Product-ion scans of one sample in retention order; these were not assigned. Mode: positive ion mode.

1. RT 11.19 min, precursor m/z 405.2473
51.066/7
69.926/5
97.871/7
116.145/9
128.142/5
129.151/6
129.940/5
130.161/100
131.164/9
151.094/6
160.927/7
170.185/8
173.206/6
200.079/6
200.241/49
201.239/8
242.284/24
270.317/17

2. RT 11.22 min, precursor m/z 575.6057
186.222/6
200.239/13
228.272/8
244.872/3
270.318/100
271.323/14
272.315/5
298.344/4
299.349/5

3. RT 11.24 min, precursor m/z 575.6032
144.168/4
186.220/5
199.172/3
200.240/16
228.270/18
229.278/3
242.290/4
270.319/100
271.320/25
298.345/4
299.347/4
570.531/3

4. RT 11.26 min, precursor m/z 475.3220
116.146/3
130.162/6
200.240/100
201.243/22
242.287/14
270.316/5
473.312/9

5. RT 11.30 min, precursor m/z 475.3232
130.160/5
200.240/100
201.243/15
242.286/11
270.319/4
473.315/9

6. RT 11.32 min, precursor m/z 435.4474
116.145/3
200.240/100
201.243/15
270.318/13
271.321/3

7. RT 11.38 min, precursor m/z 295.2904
98.961/4
102.127/4
107.039/3
115.890/4
130.161/36
131.166/5
133.083/3
144.894/4
146.097/4
166.107/4
174.007/4
184.208/12
186.224/100
200.238/12
201.234/5
212.239/3
214.258/7
253.902/3

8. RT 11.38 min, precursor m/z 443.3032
128.097/8
135.900/8
152.964/9
189.012/7
200.183/9
200.240/60
201.242/17
244.234/7
270.321/7
274.232/9
356.255/9
362.715/6
370.234/6
395.251/8
399.721/8
424.274/8
441.306/6
443.303/100

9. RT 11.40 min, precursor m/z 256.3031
84.946/2
103.055/2
119.054/2
132.975/2
134.027/2
142.163/3
144.177/25
145.181/4
171.191/2
184.223/2
186.224/11
196.000/2
200.241/10
201.236/2
206.015/2
210.222/2
254.159/2
256.303/100

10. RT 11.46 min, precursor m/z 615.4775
200.238/14
270.318/100
271.321/23

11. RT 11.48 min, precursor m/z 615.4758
200.239/14
270.317/100
271.319/16
272.323/3

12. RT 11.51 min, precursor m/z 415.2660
71.077/8
106.110/8
130.156/6
142.969/8
144.181/7
151.081/7
156.166/8
181.036/9
184.187/7
186.902/8
200.138/7
200.239/100
201.243/8
242.287/8
270.305/6
298.946/7
317.124/6
415.271/50

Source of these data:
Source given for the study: environmental samples
Acquired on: maXis
Preparation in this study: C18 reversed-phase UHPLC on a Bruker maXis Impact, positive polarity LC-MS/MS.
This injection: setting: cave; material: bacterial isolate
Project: Cave Bacteria Metabolic Profiling
Keywords: Cave Bacteria
Repository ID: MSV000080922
